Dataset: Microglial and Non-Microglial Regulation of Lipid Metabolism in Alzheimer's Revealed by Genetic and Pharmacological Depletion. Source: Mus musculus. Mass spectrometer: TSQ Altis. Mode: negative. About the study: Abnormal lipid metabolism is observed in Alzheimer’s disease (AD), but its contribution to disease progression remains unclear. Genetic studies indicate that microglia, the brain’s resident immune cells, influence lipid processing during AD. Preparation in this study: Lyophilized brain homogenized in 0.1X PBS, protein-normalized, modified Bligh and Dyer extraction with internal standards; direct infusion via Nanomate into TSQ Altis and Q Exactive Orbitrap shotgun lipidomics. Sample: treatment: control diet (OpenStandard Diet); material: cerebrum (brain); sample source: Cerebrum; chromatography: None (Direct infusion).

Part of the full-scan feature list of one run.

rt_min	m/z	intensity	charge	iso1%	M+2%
0.05	800.1	7.0e4	-	-	-
0.05	958.8	6.5e4	-	-	-
0.05	780.0	5.8e4	-	-	-
0.05	945.4	4.2e4	-	-	-
0.07	703.3	7.1e4	-	-	-
0.07	994.8	5.3e4	-	-	-
0.07	759.6	4.7e4	-	-	-
0.07	939.7	4.2e4	-	-	-
0.08	606.2	7.5e4	-	-	-
0.08	948.4	6.7e4	-	-	-
0.08	933.6	6.4e4	-	-	-
0.08	982.0	6.4e4	-	-	-
0.08	854.5	5.7e4	-	-	-
0.08	840.0	5.5e4	-	-	-
0.08	890.6	5.4e4	-	-	-
0.08	696.2	5.4e4	-	-	-
0.09	930.3	5.8e4	1	79	-
0.09	911.3	5.4e4	-	-	-
0.09	923.4	3.7e4	-	-	-
0.11	724.1	7.8e4	-	-	-
0.11	921.9	7.4e4	-	-	-
0.11	805.5	6.9e4	-	-	-
0.11	993.2	6.9e4	-	-	-
0.11	648.2	6.6e4	-	-	-
0.11	984.1	5.9e4	-	-	-
0.11	632.7	5.8e4	-	-	-
0.11	733.5	5.6e4	-	-	-
0.11	906.5	5.3e4	-	-	-
0.11	947.1	5.2e4	-	-	-
0.12	809.0	6.7e4	-	-	-
0.12	668.6	6.4e4	-	-	-
0.12	882.8	6.3e4	-	-	-
0.12	892.3	6.0e4	-	-	-
0.12	785.9	5.3e4	-	-	-
0.12	926.5	4.7e4	-	-	-
0.12	929.5	4.5e4	-	-	-
0.13	799.6	7.7e4	-	-	-
0.13	756.9	7.6e4	-	-	-
0.13	782.3	7.3e4	-	-	-
0.13	616.6	7.1e4	-	-	-
0.13	651.7	6.9e4	-	-	-
0.13	726.2	6.6e4	-	-	-
0.13	750.9	6.6e4	-	-	-
0.13	966.7	6.0e4	-	-	-
0.13	975.2	4.9e4	-	-	-
0.13	954.8	4.6e4	-	-	-
0.15	921.2	1.0e5	-	-	-
0.15	860.2	7.4e4	-	-	-
0.15	652.7	7.1e4	-	-	-
0.15	691.8	6.4e4	-	-	-
0.15	971.8	6.3e4	-	-	-
0.15	989.7	6.2e4	-	-	-
0.15	974.8	6.2e4	-	-	-
0.15	969.1	6.1e4	-	-	-
0.15	970.7	6.0e4	-	-	-
0.15	755.9	6.0e4	-	-	-
0.15	731.0	6.0e4	-	-	-
0.15	868.6	6.0e4	-	-	-
0.15	827.2	5.7e4	-	-	-
0.15	938.0	5.1e4	-	-	-
0.15	861.9	4.5e4	-	-	-
0.15	707.2	4.2e4	-	-	-
0.16	759.9	7.1e4	-	-	-
0.16	695.2	6.5e4	-	-	-
0.16	897.0	6.2e4	-	-	-
0.16	846.6	6.2e4	-	-	-
0.16	839.0	6.0e4	-	-	-
0.16	668.3	5.9e4	-	-	-
0.16	926.3	5.8e4	-	-	-
0.16	914.6	5.7e4	-	-	-
0.16	894.8	5.6e4	-	-	-
0.16	857.1	5.5e4	-	-	-
0.16	983.3	5.3e4	-	-	-
0.16	845.5	5.3e4	-	-	-
0.16	947.6	5.3e4	-	-	-
0.16	815.5	5.1e4	-	-	-
0.16	811.2	5.0e4	-	-	-
0.17	744.3	7.9e4	-	-	-
0.17	832.3	7.7e4	-	-	-
0.17	697.4	7.4e4	-	-	-
0.17	871.0	6.6e4	-	-	-
0.17	829.1	6.6e4	-	-	-
0.17	905.3	6.2e4	-	-	-
0.17	604.3	6.1e4	-	-	-
0.17	930.7	6.1e4	-	-	-
0.17	902.1	6.0e4	-	-	-
0.17	763.0	6.0e4	-	-	-
0.17	789.4	5.9e4	-	-	-
0.17	784.1	5.8e4	-	-	-
0.17	901.0	5.4e4	-	-	-
0.17	987.7	5.2e4	1	75	-
0.19	951.7	7.9e4	-	-	-
0.19	648.6	6.8e4	-	-	-
0.19	801.9	6.2e4	-	-	-
0.19	664.6	6.0e4	-	-	-
0.19	851.1	5.5e4	-	-	-
0.19	929.6	5.4e4	-	-	-
0.19	690.3	5.3e4	-	-	-
0.20	718.6	8.2e4	-	-	-
0.20	677.1	7.5e4	-	-	-
